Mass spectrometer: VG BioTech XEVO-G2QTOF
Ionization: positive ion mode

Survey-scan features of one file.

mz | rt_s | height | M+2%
517.152 | 182 | 1.0e3 | -
707.171 | 182 | 6.2e2 | -
447.125 | 182 | 6.1e2 | -
693.192 | 182 | 5.0e2 | -
478.154 | 182 | 5.0e2 | -
478.140 | 182 | 6.7e2 | -
266.155 | 182 | 5.0e2 | -
318.147 | 182 | 4.8e2 | -
447.100 | 182 | 4.6e2 | -
517.128 | 182 | 1.4e3 | -
144.080 | 183 | 5.3e2 | -
478.651 | 183 | 5.1e2 | -
177.054 | 183 | 4.8e2 | -
658.160 | 183 | 4.4e2 | -
443.229 | 183 | 1.1e3 | -
197.081 | 183 | 5.3e2 | -
301.037 | 183 | 9.4e2 | -
499.186 | 183 | 5.7e2 | -
130.160 | 183 | 4.9e2 | -
443.223 | 183 | 8.4e2 | -
358.112 | 184 | 4.6e2 | -
707.185 | 184 | 8.7e2 | -
560.606 | 184 | 7.7e2 | -
763.128 | 184 | 4.5e2 | -
318.154 | 184 | 4.4e2 | -
543.130 | 184 | 8.6e2 | -
560.632 | 184 | 5.6e2 | -
736.152 | 184 | 1.0e3 | -
1116.219 | 184 | 5.6e2 | -
394.059 | 184 | 7.7e2 | -
558.620 | 184 | 4.6e2 | -
763.113 | 184 | 7.1e2 | -
709.180 | 184 | 4.9e2 | -
499.137 | 184 | 4.7e2 | -
707.171 | 184 | 1.2e3 | -
913.198 | 184 | 7.4e2 | -
558.608 | 184 | 5.5e2 | -
560.614 | 184 | 1.1e3 | -
499.111 | 184 | 4.9e2 | -
736.664 | 185 | 1.0e3 | -
515.116 | 185 | 1.4e3 | -
135.044 | 185 | 7.3e2 | -
354.088 | 185 | 4.6e2 | -
709.203 | 185 | 7.4e2 | -
708.180 | 185 | 6.4e2 | -
913.222 | 185 | 5.8e2 | -
763.126 | 185 | 9.1e2 | -
175.148 | 185 | 5.9e2 | -
737.159 | 185 | 5.9e2 | -
1118.224 | 185 | 5.1e2 | -
708.197 | 185 | 4.8e2 | -
499.123 | 185 | 6.6e2 | -
764.114 | 185 | 4.7e2 | -
558.603 | 186 | 5.3e2 | -
1117.218 | 186 | 1.0e3 | -
394.061 | 186 | 7.2e2 | -
558.619 | 186 | 5.6e2 | -
516.123 | 186 | 5.1e2 | -
558.111 | 186 | 1.1e3 | -
601.088 | 186 | 4.7e2 | -
358.110 | 186 | 4.4e2 | -
543.634 | 186 | 5.0e2 | -
913.203 | 186 | 7.6e2 | -
515.132 | 186 | 5.0e2 | -
579.261 | 186 | 1.1e3 | -
594.252 | 186 | 5.5e2 | -
110.018 | 186 | 4.6e2 | -
708.170 | 186 | 5.8e2 | -
1116.230 | 186 | 5.0e2 | -
728.172 | 186 | 4.8e2 | -
1118.205 | 187 | 4.8e2 | -
227.089 | 187 | 6.2e2 | -
561.104 | 187 | 4.5e2 | -
179.033 | 187 | 6.2e2 | -
279.169 | 187 | 5.0e2 | -
1116.189 | 187 | 8.0e2 | -
506.196 | 187 | 4.6e2 | -
913.722 | 187 | 5.1e2 | -
354.090 | 187 | 7.2e2 | -
227.093 | 187 | 5.8e2 | -
528.211 | 187 | 5.4e2 | -
1116.209 | 187 | 7.5e2 | -
710.192 | 187 | 7.0e2 | -
193.048 | 187 | 4.7e2 | -
219.149 | 188 | 1.2e3 | -
171.102 | 188 | 7.0e2 | -
736.658 | 188 | 6.1e2 | -
1063.306 | 188 | 5.2e2 | -
251.139 | 189 | 8.2e2 | -
595.258 | 189 | 8.7e2 | -
517.136 | 189 | 1.1e3 | -
264.122 | 189 | 5.8e2 | -
401.175 | 189 | 5.1e2 | -
594.267 | 189 | 1.4e3 | -
175.147 | 189 | 5.3e2 | -
145.030 | 189 | 4.5e2 | -
517.142 | 190 | 6.2e2 | -
595.197 | 190 | 6.1e2 | -
691.189 | 190 | 5.1e2 | -
709.214 | 190 | 1.1e3 | -
133.066 | 190 | 5.6e2 | -
387.201 | 190 | 5.5e2 | -
433.151 | 190 | 4.4e2 | -
401.181 | 190 | 4.4e2 | -
517.128 | 190 | 8.0e2 | -
449.106 | 190 | 4.6e2 | -
472.250 | 190 | 1.2e3 | -
595.209 | 190 | 5.1e2 | -
597.191 | 190 | 4.7e2 | -
466.136 | 190 | 4.8e2 | -
147.046 | 190 | 4.5e2 | -
402.186 | 191 | 8.4e2 | -
393.052 | 191 | 7.1e2 | -
209.153 | 191 | 7.6e2 | -
225.142 | 191 | 4.4e2 | -
470.233 | 191 | 5.7e2 | -
325.067 | 191 | 5.2e2 | -
611.173 | 191 | 8.5e2 | -
343.082 | 191 | 4.9e2 | -
225.150 | 191 | 8.4e2 | -
402.177 | 191 | 4.9e2 | -
181.084 | 191 | 4.6e2 | -
535.148 | 191 | 7.2e2 | -
227.165 | 191 | 6.9e2 | -
165.044 | 191 | 5.6e2 | -
209.157 | 192 | 6.8e2 | -
535.139 | 192 | 4.4e2 | -
181.086 | 192 | 7.8e2 | -
393.052 | 192 | 4.7e2 | -
607.144 | 192 | 5.1e2 | -
219.102 | 192 | 1.3e3 | -
709.186 | 192 | 7.3e2 | -
265.159 | 192 | 6.3e2 | -
595.274 | 192 | 5.1e2 | -
685.225 | 192 | 7.9e2 | -
495.218 | 192 | 6.9e2 | -
641.178 | 193 | 1.0e3 | -
709.209 | 193 | 1.0e3 | -
265.153 | 193 | 6.3e2 | -
225.151 | 193 | 5.6e2 | -
353.086 | 193 | 7.0e2 | -
660.167 | 193 | 4.3e2 | -
471.219 | 193 | 6.2e2 | -
685.233 | 193 | 1.3e3 | -
471.231 | 193 | 1.2e3 | -
209.117 | 193 | 1.1e3 | -
578.250 | 193 | 7.4e2 | -
641.168 | 193 | 8.4e2 | -
353.081 | 193 | 6.5e2 | -
707.188 | 193 | 4.4e2 | -
229.155 | 193 | 1.1e3 | -
240.160 | 193 | 4.5e2 | -
473.247 | 194 | 9.3e2 | -
265.156 | 194 | 5.3e2 | -
686.239 | 194 | 5.2e2 | -
471.238 | 194 | 6.2e2 | -
595.263 | 194 | 1.3e3 | -
207.063 | 194 | 8.2e2 | -
356.104 | 194 | 7.4e2 | -
189.125 | 194 | 5.0e2 | -
149.095 | 194 | 4.3e2 | -
578.255 | 194 | 5.7e2 | -
709.185 | 195 | 5.4e2 | -
369.113 | 195 | 4.9e2 | -
209.113 | 195 | 5.7e2 | -
446.186 | 195 | 4.5e2 | -
110.019 | 195 | 4.3e2 | -
225.148 | 195 | 1.2e3 | -
175.149 | 195 | 4.9e2 | -
158.961 | 195 | 8.8e2 | -
225.145 | 195 | 8.7e2 | -
608.226 | 195 | 5.5e2 | -
476.191 | 195 | 6.6e2 | -
595.249 | 195 | 6.1e2 | -
495.719 | 195 | 4.6e2 | -
387.192 | 195 | 1.4e3 | -
476.201 | 195 | 5.2e2 | -
209.156 | 195 | 4.5e2 | -
265.157 | 196 | 6.1e2 | -
456.072 | 196 | 6.6e2 | -
495.228 | 196 | 5.7e2 | -
219.100 | 196 | 4.9e2 | -
251.163 | 196 | 4.9e2 | -
175.147 | 196 | 4.6e2 | -
427.139 | 196 | 4.4e2 | -
709.204 | 196 | 5.5e2 | -
127.039 | 196 | 5.0e2 | -
446.180 | 196 | 4.4e2 | -
259.081 | 196 | 5.9e2 | -
205.086 | 196 | 5.8e2 | -
163.060 | 196 | 4.3e2 | -
495.217 | 197 | 8.2e2 | -
471.238 | 197 | 6.2e2 | -
353.083 | 197 | 6.6e2 | -
225.147 | 197 | 6.4e2 | -
457.079 | 197 | 6.2e2 | -
145.049 | 197 | 5.8e2 | -
421.190 | 197 | 8.0e2 | -
709.182 | 197 | 6.3e2 | -
421.200 | 197 | 4.4e2 | -
456.079 | 197 | 7.3e2 | -
594.265 | 197 | 6.7e2 | -
709.202 | 197 | 6.8e2 | -
163.061 | 197 | 4.5e2 | -
387.204 | 198 | 8.5e2 | -
265.152 | 198 | 5.1e2 | -
209.153 | 198 | 4.9e2 | -
478.656 | 198 | 5.3e2 | -
302.123 | 198 | 5.4e2 | -
147.117 | 198 | 4.5e2 | -
273.180 | 198 | 8.1e2 | -
423.181 | 198 | 8.0e2 | -
594.255 | 199 | 1.1e3 | -
251.138 | 199 | 7.2e2 | -
478.151 | 199 | 1.1e3 | -
290.087 | 199 | 5.3e2 | -
182.081 | 199 | 1.1e3 | -
206.082 | 199 | 6.3e2 | -
359.134 | 199 | 5.5e2 | -
420.197 | 199 | 5.4e2 | -
163.111 | 199 | 5.2e2 | -
343.171 | 199 | 4.6e2 | -
191.107 | 199 | 6.7e2 | -
359.173 | 199 | 6.6e2 | -
193.085 | 199 | 1.3e3 | -
131.049 | 200 | 9.4e2 | -
478.156 | 200 | 9.1e2 | -
369.117 | 200 | 6.8e2 | -
265.153 | 200 | 4.9e2 | -
596.184 | 200 | 1.2e3 | -
158.003 | 200 | 4.5e2 | -
423.173 | 200 | 4.8e2 | -
175.039 | 200 | 4.5e2 | -
133.064 | 200 | 5.9e2 | -
197.081 | 200 | 4.3e2 | -
161.059 | 200 | 1.2e3 | -
344.150 | 200 | 7.6e2 | -
110.019 | 200 | 4.5e2 | -
291.181 | 200 | 4.5e2 | -
163.075 | 200 | 7.1e2 | -
810.263 | 200 | 4.3e2 | -
425.081 | 200 | 4.3e2 | -
343.175 | 201 | 5.3e2 | -
369.111 | 201 | 5.9e2 | -
481.184 | 201 | 9.7e2 | -
596.173 | 201 | 8.3e2 | -
291.172 | 201 | 7.9e2 | -
422.239 | 201 | 5.2e2 | -
199.134 | 201 | 4.9e2 | -
226.082 | 201 | 4.8e2 | -
195.065 | 201 | 1.4e3 | -
175.038 | 201 | 5.5e2 | -
422.233 | 201 | 5.4e2 | -
386.118 | 201 | 4.8e2 | -
694.216 | 201 | 1.1e3 | 14
179.107 | 201 | 8.9e2 | -
697.156 | 201 | 4.9e2 | -
137.059 | 201 | 4.7e2 | -
638.254 | 202 | 7.0e2 | -
415.138 | 202 | 6.2e2 | -
693.206 | 202 | 4.6e2 | -
427.134 | 202 | 6.2e2 | -
481.193 | 202 | 4.5e2 | -
369.115 | 202 | 4.3e2 | -
308.094 | 202 | 1.4e3 | -
167.106 | 202 | 6.3e2 | -
638.245 | 202 | 7.4e2 | -
157.074 | 202 | 5.0e2 | -
434.230 | 202 | 4.6e2 | -
178.084 | 202 | 4.5e2 | -
476.193 | 202 | 1.1e3 | -
191.105 | 202 | 8.4e2 | -
251.140 | 202 | 5.9e2 | -
212.166 | 202 | 1.2e3 | -
245.091 | 202 | 8.4e2 | -
472.236 | 202 | 4.7e2 | -
191.144 | 203 | 7.9e2 | -
251.134 | 203 | 5.7e2 | -
173.132 | 203 | 9.2e2 | -
579.272 | 203 | 5.1e2 | -
303.107 | 203 | 5.1e2 | -
245.093 | 203 | 8.7e2 | -
481.184 | 203 | 8.5e2 | -
472.244 | 203 | 4.7e2 | -
400.159 | 203 | 8.4e2 | -
191.109 | 203 | 5.0e2 | -
111.045 | 203 | 4.4e2 | -
370.109 | 204 | 1.1e3 | -
329.104 | 204 | 5.9e2 | -
470.656 | 204 | 5.2e2 | -
303.102 | 204 | 1.3e3 | -
212.163 | 204 | 1.1e3 | -
394.066 | 204 | 4.6e2 | -
165.044 | 204 | 9.9e2 | -
760.084 | 204 | 4.7e2 | -
762.109 | 204 | 7.7e2 | -
175.061 | 204 | 6.1e2 | -
594.251 | 204 | 6.0e2 | -
200.125 | 204 | 4.9e2 | -
449.041 | 204 | 9.3e2 | -
559.107 | 204 | 1.2e3 | -
659.173 | 204 | 6.1e2 | -
271.074 | 204 | 4.4e2 | -
400.164 | 204 | 1.1e3 | -
1116.202 | 204 | 6.2e2 | -
761.112 | 204 | 4.8e2 | -
661.176 | 204 | 8.2e2 | -
157.049 | 204 | 7.8e2 | -
200.128 | 204 | 5.4e2 | -
647.200 | 204 | 5.3e2 | -
194.077 | 204 | 4.6e2 | -
139.037 | 205 | 6.8e2 | -
251.142 | 205 | 5.0e2 | -
709.203 | 205 | 4.9e2 | -
661.202 | 205 | 4.8e2 | -
560.114 | 205 | 4.7e2 | -
357.109 | 205 | 4.3e2 | -
370.113 | 205 | 1.1e3 | -
468.210 | 205 | 5.2e2 | -
709.192 | 205 | 4.4e2 | -
145.028 | 205 | 7.2e2 | -
398.147 | 205 | 8.5e2 | -
760.090 | 205 | 4.5e2 | -
372.129 | 205 | 6.3e2 | -
763.123 | 205 | 4.3e2 | -
472.235 | 205 | 7.5e2 | -
245.089 | 205 | 6.3e2 | -
394.059 | 205 | 5.9e2 | -
763.107 | 205 | 4.9e2 | -
329.108 | 205 | 6.5e2 | -
468.216 | 205 | 4.7e2 | -
251.134 | 205 | 4.7e2 | -
245.093 | 205 | 6.1e2 | -
506.197 | 206 | 6.4e2 | -
180.039 | 206 | 4.7e2 | -
462.139 | 206 | 4.7e2 | -
251.139 | 206 | 4.9e2 | -
506.207 | 206 | 8.6e2 | -
225.077 | 206 | 5.7e2 | -
227.164 | 206 | 5.4e2 | -
492.142 | 206 | 4.4e2 | -
385.120 | 206 | 6.0e2 | -
341.138 | 206 | 5.8e2 | -
506.203 | 207 | 8.8e2 | -
478.151 | 207 | 7.1e2 | -
329.119 | 207 | 6.3e2 | -
578.263 | 207 | 6.1e2 | -
538.189 | 207 | 5.4e2 | -
369.118 | 207 | 1.4e3 | -
211.130 | 207 | 5.9e2 | -
491.177 | 207 | 4.4e2 | -
727.217 | 207 | 5.2e2 | -
538.194 | 207 | 4.7e2 | -
226.150 | 207 | 7.6e2 | -
451.159 | 207 | 6.1e2 | -
430.226 | 207 | 5.5e2 | -
432.260 | 207 | 4.5e2 | -
289.086 | 208 | 8.6e2 | -
164.039 | 208 | 6.4e2 | -
593.336 | 208 | 5.7e2 | -
563.215 | 208 | 6.3e2 | -
136.121 | 208 | 5.2e2 | -
440.113 | 208 | 5.0e2 | -
693.285 | 208 | 4.8e2 | -
191.146 | 208 | 4.7e2 | -
162.135 | 208 | 6.1e2 | -
371.130 | 208 | 4.9e2 | -
95.085 | 208 | 1.4e3 | -
226.151 | 208 | 1.3e3 | -
211.133 | 208 | 7.4e2 | -
369.123 | 208 | 5.8e2 | -
430.231 | 208 | 5.2e2 | -
563.208 | 208 | 4.9e2 | -
199.149 | 208 | 4.8e2 | -
426.166 | 208 | 4.7e2 | -
151.148 | 208 | 1.2e3 | -
480.150 | 208 | 9.0e2 | -
607.260 | 208 | 5.2e2 | -
669.243 | 208 | 4.9e2 | -
827.315 | 208 | 4.5e2 | -
85.064 | 208 | 4.5e2 | -
471.237 | 208 | 7.4e2 | -
123.116 | 208 | 7.1e2 | -
171.116 | 208 | 5.4e2 | -
145.101 | 208 | 5.0e2 | -
830.298 | 208 | 4.7e2 | -
371.135 | 209 | 9.4e2 | -
432.263 | 209 | 7.6e2 | -
668.256 | 209 | 4.5e2 | -
113.059 | 209 | 1.4e3 | -
307.096 | 209 | 6.6e2 | -
227.161 | 209 | 6.2e2 | -
147.079 | 209 | 5.0e2 | -
190.131 | 209 | 1.4e3 | -
426.159 | 209 | 7.0e2 | -
389.207 | 209 | 6.0e2 | -
593.328 | 209 | 6.8e2 | -
151.075 | 209 | 6.1e2 | -
165.091 | 209 | 5.7e2 | -
826.313 | 209 | 5.4e2 | -
